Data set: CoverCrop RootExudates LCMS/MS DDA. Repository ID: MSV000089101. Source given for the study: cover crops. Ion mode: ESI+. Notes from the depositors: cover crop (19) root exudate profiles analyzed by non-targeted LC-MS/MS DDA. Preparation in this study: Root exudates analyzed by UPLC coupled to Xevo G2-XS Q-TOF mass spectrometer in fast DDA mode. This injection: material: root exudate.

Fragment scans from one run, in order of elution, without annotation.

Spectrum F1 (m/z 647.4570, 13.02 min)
133.084 <459>
163.152 <410>
175.140 <754>
195.115 <328>
202.089 <443>
222.188 <394>
225.152 <344>
235.060 <394>
246.112 <328>
253.100 <394>
259.178 <361>
307.074 <328>
309.193 <328>
312.050 <558>
379.299 <344>
417.346 <377>
433.325 <410>
445.408 <853>
462.296 <558>
474.323 <426>
475.367 <574>
487.423 <590>
490.329 <525>
503.190 <361>
517.433 <1000>
529.454 <820>
607.398 <344>
635.273 <459>

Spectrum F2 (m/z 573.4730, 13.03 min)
179.069 <583>
217.086 <639>
233.048 <1000>
258.165 <500>
301.172 <694>
407.221 <556>
432.372 <583>
475.341 <556>
502.404 <528>
513.429 <528>
514.462 <500>
518.333 <500>
536.849 <667>
539.358 <528>
545.371 <611>
555.477 <556>
562.681 <500>

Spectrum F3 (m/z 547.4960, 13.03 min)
109.102 <25>
127.075 <22>
127.110 <25>
149.053 <21>
206.248 <24>
210.186 <1000>
211.191 <95>
212.217 <56>
227.212 <109>
228.220 <21>
271.231 <28>
301.112 <36>
403.311 <22>
419.391 <22>
423.203 <23>
431.394 <36>
440.192 <38>
455.292 <21>
463.288 <30>
485.366 <23>
487.404 <23>
488.418 <26>
495.453 <21>
530.297 <21>
530.477 <35>
530.488 <85>

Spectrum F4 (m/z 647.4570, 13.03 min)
119.087 <44>
159.120 <42>
161.145 <50>
165.165 <38>
384.091 <54>
447.383 <42>
467.329 <50>
476.414 <44>
482.231 <40>
485.039 <40>
501.996 <75>
503.345 <48>
522.247 <56>
529.447 <102>
543.460 <58>
548.476 <44>
563.315 <108>
574.491 <54>
574.891 <40>
580.466 <150>
587.454 <58>
607.366 <65>
625.353 <40>
632.724 <48>
635.072 <52>
636.041 <44>
645.523 <58>
647.462 <1000>

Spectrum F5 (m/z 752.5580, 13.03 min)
152.105 <51>
152.109 <88>
170.120 <141>
183.105 <43>
227.122 <81>
252.193 <408>
252.208 <152>
270.204 <84>
326.243 <55>
442.306 <51>
464.369 <64>
465.365 <59>
483.364 <210>
484.385 <64>
495.138 <68>
496.315 <141>
496.338 <378>
497.326 <123>
498.318 <43>
514.326 <121>
514.341 <125>
564.465 <1000>
564.494 <76>
565.467 <222>
634.462 <69>
634.491 <66>
734.547 <120>
752.560 <423>

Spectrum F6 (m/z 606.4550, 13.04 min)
123.040 <158>
126.093 <107>
211.095 <119>
223.093 <113>
235.147 <124>
268.301 <141>
277.288 <107>
283.042 <153>
307.293 <113>
336.142 <282>
338.309 <237>
340.315 <124>
345.276 <119>
353.197 <153>
396.292 <113>
417.368 <113>
424.274 <192>
440.219 <141>
448.806 <130>
501.229 <215>
505.392 <136>
517.443 <164>
518.414 <1000>
546.475 <119>
562.353 <119>
571.498 <119>
580.379 <130>
588.512 <209>

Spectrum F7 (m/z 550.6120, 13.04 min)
85.102 <327>
101.027 <183>
117.090 <279>
138.098 <336>
165.131 <192>
200.107 <240>
206.123 <202>
213.112 <231>
213.137 <192>
249.275 <1000>
261.150 <192>
274.115 <250>
282.288 <269>
287.139 <221>
291.176 <202>
313.290 <298>
321.695 <269>
333.200 <250>
383.173 <192>
403.083 <327>
421.280 <183>
447.394 <317>
490.386 <192>
490.401 <245>
493.350 <288>
494.311 <183>
511.312 <202>
514.433 <192>

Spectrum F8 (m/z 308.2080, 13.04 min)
85.072 <1000>
95.088 <566>
98.989 <674>
105.066 <522>
132.082 <435>
174.118 <413>
177.164 <566>
189.153 <522>
191.122 <391>
195.107 <435>
209.116 <457>
221.124 <457>
222.130 <566>
246.955 <413>
251.076 <739>
266.999 <479>
267.020 <522>
278.195 <544>
280.178 <500>
302.378 <391>

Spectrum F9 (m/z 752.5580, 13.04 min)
152.104 <247>
152.117 <88>
167.184 <58>
170.125 <106>
227.123 <295>
227.141 <112>
239.245 <58>
252.199 <1000>
253.202 <119>
270.204 <179>
326.232 <109>
455.322 <133>
483.347 <60>
483.371 <387>
483.386 <235>
484.371 <63>
496.324 <509>
497.326 <72>
497.341 <198>
514.348 <115>
564.447 <325>
564.466 <750>
565.455 <166>
565.483 <55>
582.461 <57>
634.463 <60>
734.575 <130>
752.559 <557>

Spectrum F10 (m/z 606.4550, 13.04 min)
73.064 <413>
192.094 <525>
206.141 <413>
259.209 <500>
382.285 <456>
383.315 <435>
383.331 <500>
389.350 <652>
423.226 <456>
440.806 <435>
464.325 <456>
491.385 <456>
513.413 <609>
515.442 <609>
516.428 <500>
543.462 <543>
545.511 <543>
549.400 <456>
561.525 <652>
562.125 <717>
562.460 <565>
563.484 <674>
563.513 <435>
565.404 <456>
566.351 <435>
579.691 <1000>
588.483 <696>
589.573 <456>

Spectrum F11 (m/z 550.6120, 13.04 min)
81.072 <297>
95.082 <243>
117.093 <270>
138.143 <324>
177.111 <243>
188.152 <352>
196.098 <311>
247.245 <311>
295.268 <825>
299.288 <257>
311.292 <311>
313.289 <270>
323.144 <243>
333.118 <257>
333.226 <352>
361.344 <257>
373.286 <284>
386.341 <270>
386.399 <297>
396.229 <270>
423.228 <1000>
440.206 <811>
445.449 <311>
447.261 <324>
467.324 <284>
469.332 <324>
510.215 <284>
532.501 <554>

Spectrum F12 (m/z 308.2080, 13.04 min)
71.055 <206>
98.980 <196>
98.987 <445>
134.110 <261>
134.992 <196>
137.063 <217>
170.064 <1000>
177.162 <196>
186.062 <478>
193.097 <250>
209.119 <424>
210.120 <206>
239.173 <228>
264.178 <369>
265.178 <217>
290.249 <196>
294.125 <228>

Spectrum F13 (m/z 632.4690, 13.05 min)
165.093 <520>
197.082 <260>
269.131 <416>
276.161 <234>
294.139 <636>
320.216 <234>
363.244 <247>
372.183 <312>
376.216 <260>
376.320 <234>
404.314 <234>
430.471 <377>
445.270 <286>
448.668 <338>
450.342 <260>
475.344 <234>
487.418 <338>
515.453 <597>
516.459 <1000>
525.410 <364>
525.570 <260>
533.465 <416>
534.397 <299>
545.495 <260>
545.527 <234>
573.485 <481>
592.443 <247>
614.532 <273>

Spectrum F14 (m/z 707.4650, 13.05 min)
117.091 <40>
147.081 <20>
176.137 <24>
184.074 <29>
211.096 <19>
219.165 <19>
225.112 <23>
234.188 <50>
323.242 <22>
430.394 <24>
466.373 <24>
472.837 <21>
479.274 <25>
492.397 <38>
516.255 <45>
520.366 <20>
536.398 <22>
558.456 <25>
567.473 <31>
575.458 <39>
615.385 <21>
626.509 <22>
650.462 <37>
662.532 <20>
663.535 <54>
673.501 <30>
690.101 <26>
707.474 <1000>

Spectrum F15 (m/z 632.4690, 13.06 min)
172.129 <356>
179.074 <424>
199.107 <390>
321.215 <356>
333.668 <373>
341.294 <407>
349.777 <339>
355.272 <373>
363.272 <475>
375.329 <339>
387.230 <458>
391.093 <339>
392.254 <356>
408.215 <339>
444.344 <1000>
457.899 <339>
487.342 <339>
505.804 <356>
508.266 <695>
516.224 <458>
525.299 <458>
549.468 <407>
570.521 <542>
571.530 <627>
573.456 <424>
575.476 <475>
586.445 <695>
615.562 <491>

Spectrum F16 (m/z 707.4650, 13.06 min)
107.092 <543>
115.071 <322>
117.097 <533>
117.102 <739>
125.090 <339>
125.099 <305>
157.120 <339>
175.134 <814>
221.136 <356>
318.908 <339>
319.068 <746>
383.304 <407>
408.312 <305>
423.241 <441>
424.361 <305>
441.297 <424>
449.435 <356>
453.194 <407>
462.428 <763>
466.291 <305>
506.306 <458>
551.349 <950>
573.144 <984>
593.410 <1000>
625.960 <356>
645.489 <407>
647.557 <356>
695.079 <322>

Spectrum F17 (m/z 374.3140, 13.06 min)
79.054 <101>
81.068 <130>
81.075 <485>
83.054 <157>
83.085 <142>
84.079 <136>
86.091 <119>
86.097 <199>
86.103 <411>
93.070 <201>
108.096 <104>
109.104 <116>
112.078 <1000>
112.084 <283>
117.068 <159>
119.086 <107>
121.100 <136>
130.128 <169>
137.132 <92>
149.098 <207>
165.136 <98>
201.169 <157>
289.249 <167>
289.262 <94>
289.275 <98>
290.064 <145>
332.234 <139>
346.351 <207>

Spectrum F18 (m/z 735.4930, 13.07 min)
206.976 <9>
239.103 <8>
242.934 <13>
251.126 <8>
252.140 <27>
279.236 <21>
281.057 <9>
379.226 <8>
385.239 <9>
387.349 <8>
406.292 <20>
414.215 <8>
451.222 <19>
451.240 <8>
458.386 <11>
513.374 <8>
534.411 <15>
543.128 <12>
564.504 <11>
567.319 <10>
619.256 <8>
654.556 <10>
655.629 <13>
694.607 <11>
713.974 <9>
721.414 <9>
735.495 <1000>

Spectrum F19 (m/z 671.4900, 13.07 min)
89.057 <136>
89.062 <598>
133.085 <140>
171.101 <288>
227.125 <159>
267.275 <254>
295.224 <140>
312.281 <292>
369.234 <1000>
370.213 <165>
370.246 <210>
387.234 <376>
387.252 <266>
390.227 <191>
397.227 <133>
422.792 <159>
425.352 <133>
429.193 <178>
462.827 <165>
467.399 <197>
484.419 <254>
501.807 <222>
511.384 <165>
511.403 <153>
512.410 <492>
626.425 <153>
637.488 <165>
654.498 <413>

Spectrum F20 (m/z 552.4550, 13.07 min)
85.105 <1000>
89.059 <796>
89.066 <704>
99.083 <159>
100.111 <159>
109.093 <168>
133.081 <398>
133.089 <272>
134.091 <159>
144.072 <310>
151.145 <177>
159.142 <168>
197.223 <221>
221.065 <186>
225.117 <212>
266.175 <690>
293.208 <372>
311.355 <212>
358.238 <177>
379.252 <221>
383.114 <212>
384.202 <416>
422.927 <212>
423.227 <177>
438.442 <177>
511.298 <221>
535.456 <283>
548.200 <195>

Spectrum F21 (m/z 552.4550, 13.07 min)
89.059 <720>
95.090 <217>
121.104 <106>
133.084 <1000>
133.095 <595>
134.087 <106>
177.109 <116>
177.117 <259>
184.176 <153>
186.092 <132>
239.081 <111>
239.158 <159>
265.973 <132>
298.317 <127>
331.268 <360>
335.233 <159>
341.339 <164>
379.019 <132>
403.370 <111>
418.100 <190>
471.166 <169>
473.301 <196>
489.399 <286>
497.442 <190>
508.310 <243>
511.393 <212>
535.511 <111>
535.538 <153>

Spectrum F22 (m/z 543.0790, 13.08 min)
81.067 <433>
112.125 <493>
133.081 <269>
147.082 <1000>
193.089 <433>
227.172 <313>
290.946 <269>
427.356 <269>
431.317 <313>
457.327 <537>
471.038 <358>
481.942 <269>
486.247 <284>
500.414 <269>
511.246 <269>
525.310 <433>
525.427 <328>
525.476 <358>

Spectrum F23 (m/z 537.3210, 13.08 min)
69.072 <167>
149.138 <278>
159.142 <159>
177.110 <206>
178.070 <191>
211.149 <159>
221.112 <183>
223.066 <804>
235.090 <167>
239.155 <175>
246.121 <167>
252.213 <262>
266.039 <214>
281.049 <1000>
281.066 <365>
299.066 <191>
337.205 <405>
341.150 <262>
366.214 <222>
381.045 <175>
383.207 <246>
449.298 <905>
454.249 <476>
455.954 <175>
457.354 <167>
457.421 <159>
497.400 <230>
521.404 <222>

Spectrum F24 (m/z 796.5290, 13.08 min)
95.049 <41>
137.141 <42>
227.129 <61>
252.192 <89>
252.203 <84>
277.220 <55>
293.276 <42>
357.211 <42>
404.147 <105>
411.762 <38>
496.322 <66>
496.343 <102>
497.336 <39>
515.727 <49>
564.456 <110>
564.483 <83>
570.647 <74>
604.423 <42>
608.483 <47>
610.503 <44>
630.496 <64>
631.486 <50>
645.139 <45>
697.620 <44>
703.211 <42>
752.574 <980>
753.595 <49>
796.523 <1000>

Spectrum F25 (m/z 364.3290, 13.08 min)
70.080 <301>
72.083 <323>
74.094 <527>
74.098 <312>
81.034 <280>
81.068 <452>
81.074 <410>
83.091 <1000>
95.091 <312>
105.067 <398>
105.074 <258>
107.093 <269>
109.109 <484>
138.140 <301>
140.962 <301>
154.124 <387>
157.098 <398>
161.142 <258>
165.053 <258>
185.056 <269>
196.169 <355>
238.209 <290>
276.141 <376>
291.276 <269>
305.141 <344>
307.161 <387>
308.304 <570>
333.171 <269>

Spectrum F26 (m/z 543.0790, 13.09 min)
183.140 <615>
226.060 <539>
227.134 <513>
260.203 <513>
261.228 <539>
273.232 <539>
277.172 <513>
285.908 <462>
316.035 <1000>
352.269 <615>
375.297 <641>
381.205 <462>
384.300 <462>
424.072 <564>
444.206 <744>
452.444 <846>
455.390 <539>
456.432 <872>
475.356 <462>
502.400 <487>
503.338 <513>
516.016 <462>

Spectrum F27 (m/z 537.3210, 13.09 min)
109.102 <85>
114.062 <112>
115.018 <112>
121.099 <98>
133.082 <85>
139.144 <85>
147.070 <201>
181.118 <98>
195.092 <98>
221.116 <89>
223.057 <85>
223.067 <295>
224.062 <125>
274.181 <107>
281.051 <800>
339.294 <94>
339.801 <125>
383.212 <130>
399.292 <94>
411.363 <112>
414.809 <98>
449.277 <89>
449.297 <1000>
450.281 <103>
450.297 <219>
478.337 <107>
493.430 <89>
496.857 <89>

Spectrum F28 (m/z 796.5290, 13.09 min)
192.179 <14>
252.190 <33>
252.200 <113>
353.236 <23>
475.223 <12>
483.368 <83>
496.324 <41>
496.341 <55>
505.437 <26>
514.344 <21>
523.238 <24>
525.149 <24>
530.401 <30>
531.594 <15>
564.463 <81>
564.482 <14>
597.441 <14>
613.470 <14>
622.477 <17>
687.580 <15>
701.450 <14>
734.526 <25>
734.569 <115>
737.480 <36>
752.561 <248>
752.610 <38>
753.584 <24>
796.527 <1000>

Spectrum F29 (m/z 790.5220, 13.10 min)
131.074 <29>
177.119 <23>
178.131 <41>
249.132 <14>
276.179 <19>
281.112 <12>
281.193 <23>
323.186 <16>
342.098 <11>
376.288 <27>
389.275 <29>
415.109 <23>
445.369 <18>
449.287 <11>
522.420 <32>
529.323 <13>
546.899 <13>
563.945 <11>
577.360 <20>
592.491 <17>
607.485 <12>
664.493 <11>
707.958 <13>
745.503 <24>
748.718 <16>
749.008 <12>
755.371 <11>
790.528 <1000>

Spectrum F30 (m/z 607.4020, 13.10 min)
141.057 <525>
168.064 <305>
170.042 <1000>
197.084 <457>
217.159 <390>
225.114 <339>
226.186 <339>
278.266 <339>
303.206 <339>
329.149 <322>
365.194 <424>
369.243 <644>
379.217 <339>
381.241 <356>
397.341 <390>
409.332 <831>
411.354 <339>
419.397 <390>
423.227 <390>
469.337 <407>
519.354 <610>
520.365 <339>
524.719 <322>
526.227 <356>
547.196 <390>
547.556 <322>
568.294 <356>
574.355 <356>

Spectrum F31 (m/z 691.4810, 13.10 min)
55.058 <89>
160.005 <40>
238.235 <49>
249.111 <36>
280.267 <62>
323.117 <42>
335.254 <38>
343.192 <42>
365.797 <46>
434.235 <66>
436.269 <60>
473.353 <69>
490.432 <46>
532.536 <49>
533.490 <38>
545.962 <69>
549.486 <126>
550.472 <65>
550.494 <297>
574.480 <42>
613.508 <46>
629.596 <38>
631.433 <40>
645.455 <55>
656.518 <60>
663.945 <38>
672.552 <67>
691.480 <1000>

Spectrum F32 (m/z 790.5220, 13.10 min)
123.080 <20>
175.132 <25>
194.115 <20>
231.165 <22>
249.173 <25>
301.205 <20>
310.118 <20>
347.183 <31>
389.253 <22>
458.253 <21>
471.295 <21>
507.860 <22>
559.350 <23>
561.273 <22>
578.353 <23>
602.444 <35>
603.151 <28>
612.536 <21>
647.061 <26>
724.909 <21>
731.612 <21>
746.566 <27>
748.220 <22>
766.004 <27>
772.560 <49>
773.622 <70>
788.752 <34>
790.520 <1000>

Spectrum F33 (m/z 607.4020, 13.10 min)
108.090 <300>
197.079 <614>
208.146 <600>
211.093 <557>
212.097 <428>
242.278 <314>
249.110 <300>
294.118 <329>
305.184 <300>
338.325 <314>
351.076 <371>
379.228 <343>
393.137 <343>
404.339 <1000>
407.244 <329>
421.258 <386>
433.331 <428>
435.270 <300>
436.282 <329>
440.349 <872>
455.149 <300>
467.363 <371>
489.446 <400>
505.337 <514>
505.437 <457>
520.313 <329>
548.507 <557>
566.065 <371>

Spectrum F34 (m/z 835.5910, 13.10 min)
170.079 <73>
185.122 <182>
215.142 <73>
291.224 <124>
313.211 <73>
348.271 <145>
356.080 <73>
358.066 <84>
358.081 <98>
359.065 <73>
369.296 <87>
371.334 <80>
377.229 <87>
397.768 <76>
403.244 <76>
433.021 <76>
445.362 <87>
483.378 <142>
505.134 <131>
521.350 <98>
600.679 <98>
648.894 <94>
719.413 <105>
747.556 <91>
791.610 <203>
817.617 <80>
819.310 <167>
835.586 <1000>

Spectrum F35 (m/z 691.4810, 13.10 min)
118.075 <45>
219.208 <36>
241.069 <36>
263.242 <39>
275.199 <39>
280.231 <38>
280.261 <41>
280.275 <51>
281.174 <38>
290.220 <100>
375.302 <47>
385.142 <38>
508.414 <68>
519.357 <40>
519.367 <80>
532.303 <62>
548.378 <68>
549.492 <261>
550.452 <36>
550.496 <450>
551.480 <38>
551.504 <62>
575.304 <38>
576.341 <51>
644.080 <39>
669.795 <184>
678.221 <38>
691.486 <1000>

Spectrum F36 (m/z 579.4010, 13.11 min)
113.096 <317>
127.055 <400>
140.077 <300>
151.142 <350>
211.102 <783>
303.242 <1000>
311.807 <300>
313.312 <300>
319.251 <317>
342.228 <317>
353.224 <300>
353.237 <300>
437.291 <300>
452.226 <400>
459.387 <317>
463.327 <300>
472.004 <300>
479.225 <350>
481.384 <350>
496.953 <367>
507.375 <650>
516.400 <334>
521.282 <334>
538.331 <367>
544.434 <533>
557.345 <400>
566.448 <500>
568.498 <467>

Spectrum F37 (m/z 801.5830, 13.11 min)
105.066 <435>
145.118 <413>
184.083 <1000>
233.165 <457>
244.161 <435>
244.994 <457>
248.105 <587>
288.063 <522>
293.209 <565>
313.207 <522>
331.120 <587>
382.199 <435>
388.284 <457>
457.316 <435>
457.335 <457>
502.348 <500>
511.220 <457>
545.285 <413>
547.566 <870>
557.429 <478>
575.815 <500>
646.416 <892>
676.447 <783>
755.590 <435>
782.585 <739>
784.538 <457>
787.243 <457>
794.073 <522>

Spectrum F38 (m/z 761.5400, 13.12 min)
117.090 <250>
244.164 <263>
244.202 <566>
251.159 <395>
280.182 <973>
335.245 <342>
344.032 <263>
348.186 <697>
381.218 <408>
409.183 <237>
450.378 <263>
480.265 <250>
488.245 <316>
488.271 <263>
531.427 <342>
594.272 <250>
600.042 <250>
617.509 <263>
620.486 <263>
657.040 <329>
658.558 <263>
668.930 <342>
669.434 <263>
698.634 <263>
702.190 <1000>
702.456 <329>
709.090 <316>
721.221 <276>

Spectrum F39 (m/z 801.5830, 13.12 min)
117.097 <86>
127.108 <64>
164.896 <46>
283.303 <120>
304.180 <64>
319.199 <46>
336.287 <46>
342.196 <46>
349.259 <46>
356.151 <53>
401.241 <53>
435.359 <48>
455.048 <53>
500.380 <51>
516.139 <58>
533.478 <46>
543.388 <46>
552.428 <53>
603.237 <58>
613.510 <109>
680.419 <46>
689.350 <46>
743.584 <51>
761.418 <61>
767.540 <92>
785.930 <64>
788.440 <53>
801.584 <1000>

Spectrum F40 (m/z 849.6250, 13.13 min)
295.156 <714>
441.214 <857>
465.338 <714>
506.417 <629>
537.408 <629>
653.440 <571>
673.405 <543>
699.471 <571>
727.959 <743>
761.519 <543>
762.960 <686>
766.513 <514>
786.609 <571>
791.647 <514>
799.040 <514>
809.466 <686>
813.537 <686>
816.528 <543>
817.023 <1000>
822.562 <828>

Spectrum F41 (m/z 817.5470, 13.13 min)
81.074 <34>
101.059 <31>
108.089 <39>
117.091 <34>
291.219 <28>
299.269 <28>
323.218 <68>
333.281 <31>
341.260 <36>
351.933 <28>
507.088 <40>
509.293 <31>
535.303 <29>
562.413 <28>
563.410 <46>
574.326 <32>
603.495 <29>
663.940 <46>
667.366 <31>
677.463 <32>
692.020 <100>
718.433 <76>
724.522 <46>
773.434 <34>
774.509 <29>
782.648 <36>
801.921 <48>
817.543 <1000>

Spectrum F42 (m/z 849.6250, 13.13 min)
103.039 <34>
286.078 <40>
300.127 <38>
302.204 <47>
313.198 <38>
319.167 <36>
440.459 <42>
472.261 <47>
488.178 <34>
538.343 <40>
618.436 <72>
673.426 <44>
675.523 <40>
717.481 <59>
725.475 <45>
820.946 <38>
821.516 <47>
831.325 <44>
832.576 <62>
849.625 <1000>

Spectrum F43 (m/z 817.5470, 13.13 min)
97.071 <65>
117.094 <39>
151.078 <38>
173.118 <43>
241.163 <26>
277.215 <65>
289.209 <30>
299.214 <27>
317.207 <25>
420.286 <26>
448.277 <30>
505.120 <26>
517.241 <26>
532.071 <31>
551.256 <43>
558.204 <27>
568.917 <25>
576.002 <31>
597.365 <87>
625.412 <43>
676.530 <25>
750.489 <41>
771.460 <30>
776.512 <30>
777.434 <26>
799.384 <31>
815.143 <31>
817.545 <1000>

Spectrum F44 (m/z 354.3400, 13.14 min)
71.084 <52>
81.073 <66>
88.076 <55>
102.093 <50>
102.101 <113>
109.101 <69>
133.007 <50>
149.065 <55>
150.088 <74>
158.150 <63>
161.095 <50>
167.926 <50>
182.061 <72>
213.148 <50>
215.178 <66>
284.295 <1000>
284.309 <380>
285.305 <130>
290.725 <50>
312.329 <61>
314.216 <163>

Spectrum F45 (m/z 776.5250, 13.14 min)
81.078 <918>
177.122 <490>
236.149 <408>
265.187 <510>
293.100 <367>
300.140 <490>
348.948 <612>
359.925 <510>
407.230 <449>
422.065 <531>
461.320 <633>
499.810 <367>
543.394 <470>
544.251 <408>
550.278 <1000>
554.531 <572>
558.245 <449>
578.348 <367>
605.458 <367>
608.499 <694>
615.721 <367>
661.482 <367>
691.397 <490>
701.960 <490>
714.590 <490>

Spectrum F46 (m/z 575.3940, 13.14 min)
97.099 <318>
107.089 <1000>
115.034 <379>
125.101 <439>
177.071 <303>
195.071 <303>
211.231 <758>
219.124 <318>
275.112 <349>
278.140 <470>
327.223 <439>
339.130 <303>
347.249 <318>
397.326 <561>
424.396 <500>
446.392 <500>
448.401 <515>
455.381 <545>
471.455 <349>
474.392 <334>
514.489 <379>
515.445 <925>
516.441 <364>
517.250 <636>
547.449 <424>
557.466 <727>
558.394 <424>
558.490 <788>

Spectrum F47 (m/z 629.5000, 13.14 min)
149.066 <423>
157.131 <692>
173.130 <481>
178.110 <365>
227.200 <346>
248.213 <385>
285.137 <654>
311.179 <346>
344.185 <346>
355.252 <500>
382.238 <538>
387.285 <423>
421.110 <558>
475.431 <1000>
492.437 <404>
514.210 <385>
545.463 <481>
585.480 <442>
586.479 <558>

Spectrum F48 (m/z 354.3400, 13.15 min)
103.072 <77>
109.094 <77>
121.059 <77>
130.120 <102>
131.087 <128>
133.104 <111>
141.086 <102>
158.151 <187>
165.094 <115>
171.114 <85>
172.168 <85>
219.168 <77>
257.103 <94>
257.127 <115>
284.293 <1000>
284.314 <77>
285.287 <81>
285.296 <210>
287.089 <111>
291.045 <217>
312.325 <166>

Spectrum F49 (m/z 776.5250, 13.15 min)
89.057 <22>
171.102 <19>
207.133 <27>
223.089 <22>
227.128 <17>
273.068 <17>
293.210 <17>
331.293 <17>
343.229 <18>
377.212 <16>
394.707 <17>
425.343 <29>
432.390 <16>
516.241 <25>
530.437 <19>
533.381 <26>
561.448 <36>
586.863 <51>
648.484 <16>
649.895 <22>
674.565 <22>
678.493 <17>
713.461 <31>
715.586 <16>
717.561 <20>
718.067 <20>
731.344 <17>
776.526 <1000>

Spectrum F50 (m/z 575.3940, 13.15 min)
95.053 <211>
159.116 <79>
177.104 <79>
195.048 <75>
199.136 <75>
226.956 <75>
256.131 <91>
263.091 <108>
277.205 <203>
278.720 <87>
323.198 <75>
350.219 <211>
419.341 <75>
421.226 <79>
512.391 <79>
515.437 <75>
516.450 <75>
557.491 <87>
558.494 <104>
558.524 <158>
563.159 <104>
573.890 <153>
575.399 <1000>

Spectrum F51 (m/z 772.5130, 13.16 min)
147.064 <15>
184.076 <15>
247.108 <29>
250.138 <21>
369.135 <61>
429.215 <16>
439.186 <29>
458.801 <25>
469.131 <19>
473.215 <29>
483.371 <16>
495.256 <21>
512.273 <23>
541.531 <15>
561.271 <15>
611.394 <16>
625.686 <19>
625.934 <27>
635.339 <26>
642.450 <22>
648.462 <31>
657.516 <19>
686.052 <16>
728.995 <18>
730.434 <34>
735.520 <31>
738.209 <17>
772.523 <1000>
